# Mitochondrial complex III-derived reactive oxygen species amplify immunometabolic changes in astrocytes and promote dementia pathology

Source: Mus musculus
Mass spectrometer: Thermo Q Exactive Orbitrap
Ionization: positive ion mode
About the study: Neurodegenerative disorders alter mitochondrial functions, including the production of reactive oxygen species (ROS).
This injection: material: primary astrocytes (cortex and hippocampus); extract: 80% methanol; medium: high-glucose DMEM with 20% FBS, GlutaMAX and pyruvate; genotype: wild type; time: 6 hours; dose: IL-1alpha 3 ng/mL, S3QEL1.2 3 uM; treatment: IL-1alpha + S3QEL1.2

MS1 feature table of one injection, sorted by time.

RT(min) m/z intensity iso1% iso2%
1.90 757.620 1.3e5 - -
1.90 818.637 1.2e5 - -
1.90 115.123 1.1e5 - -
1.90 625.518 1.1e5 - -
1.90 722.559 1.1e5 - -
1.90 350.326 7.1e4 - -
1.90 709.546 6.6e4 - -
1.90 512.415 6.6e4 - -
1.90 81.288 3.3e4 - -
1.90 336.310 3.2e4 - -
1.91 473.264 3.8e5 33 -
1.91 689.558 2.3e5 36 -
1.91 267.122 2.3e5 - -
1.91 78.174 1.3e5 - -
1.91 416.214 1.1e5 - -
1.91 442.337 9.7e4 - -
1.91 468.389 9.6e4 - -
1.91 801.618 7.1e4 - -
1.91 489.161 6.9e4 - -
1.91 380.337 5.6e4 - -
1.91 868.650 5.5e4 - -
1.91 78.172 5.0e4 - -
1.93 341.195 3.6e5 20 -
1.93 675.542 1.8e5 - -
1.93 285.133 1.5e5 - -
1.93 785.649 1.4e5 - -
1.93 815.691 1.0e5 - -
1.93 760.654 9.0e4 - -
1.93 358.222 7.0e4 - -
1.93 228.196 6.6e4 - -
1.93 784.513 6.4e4 - -
1.93 763.533 6.2e4 - -
1.93 258.242 5.5e4 - -
1.93 828.549 5.4e4 - -
1.95 309.159 3.5e5 21 -
1.95 356.261 2.2e5 - -
1.95 384.295 1.8e5 - -
1.95 487.164 1.2e5 - -
1.95 772.523 7.1e4 - -
1.95 269.099 7.0e4 - -
1.95 78.285 5.2e4 - -
1.95 140.010 5.0e4 - -
1.95 358.277 4.5e4 - -
1.97 330.245 4.1e5 21 -
1.97 442.134 1.6e5 - -
1.97 230.175 1.1e5 - -
1.97 130.050 9.8e4 - -
1.97 213.148 8.9e4 - -
1.97 404.219 7.3e4 - -
1.97 195.138 6.0e4 - -
1.97 877.561 5.6e4 - -
1.99 199.180 2.3e5 - -
1.99 172.169 1.9e5 - -
1.99 762.529 1.3e5 - -
1.99 676.547 9.0e4 - -
1.99 367.212 8.5e4 - -
1.99 454.388 7.8e4 - -
1.99 207.124 6.2e4 - -
2.01 486.161 4.3e5 - -
2.01 488.157 1.5e5 - -
2.01 760.640 1.3e5 - -
2.01 297.084 7.8e4 - -
2.01 466.175 7.8e4 - -
2.01 84.057 7.3e4 - -
2.01 798.537 5.4e4 - -
2.01 444.131 5.3e4 - -
2.01 344.261 5.3e4 - -
2.03 309.227 2.9e5 - -
2.03 288.253 2.6e5 - -
2.03 326.253 1.7e5 - -
2.03 330.263 1.1e5 - -
2.03 357.235 7.6e4 - -
2.03 316.230 5.2e4 - -
2.03 536.407 4.2e4 - -
2.03 650.438 4.0e4 - -
2.03 118.065 3.6e4 - -
2.05 428.374 3.6e5 29 -
2.05 506.360 2.5e5 32 -
2.05 450.358 1.5e5 - -
2.05 696.436 1.2e5 - -
2.05 285.094 8.7e4 - -
2.05 295.226 7.5e4 - -
2.05 538.386 6.5e4 - -
2.05 495.364 6.5e4 - -
2.05 123.080 6.2e4 - -
2.05 452.373 5.5e4 - -
2.05 288.199 5.2e4 - -
2.05 224.185 4.8e4 - -
2.07 608.384 4.3e5 26 -
2.07 550.122 1.3e5 - -
2.07 207.159 1.1e5 - -
2.07 363.219 9.2e4 - -
2.07 313.237 8.0e4 - -
2.07 552.119 7.8e4 - -
2.07 530.287 7.0e4 - -
2.07 725.556 6.9e4 - -
2.07 237.196 6.7e4 - -
2.07 218.154 6.5e4 - -
2.07 143.118 6.3e4 - -
2.07 138.055 5.1e4 - -
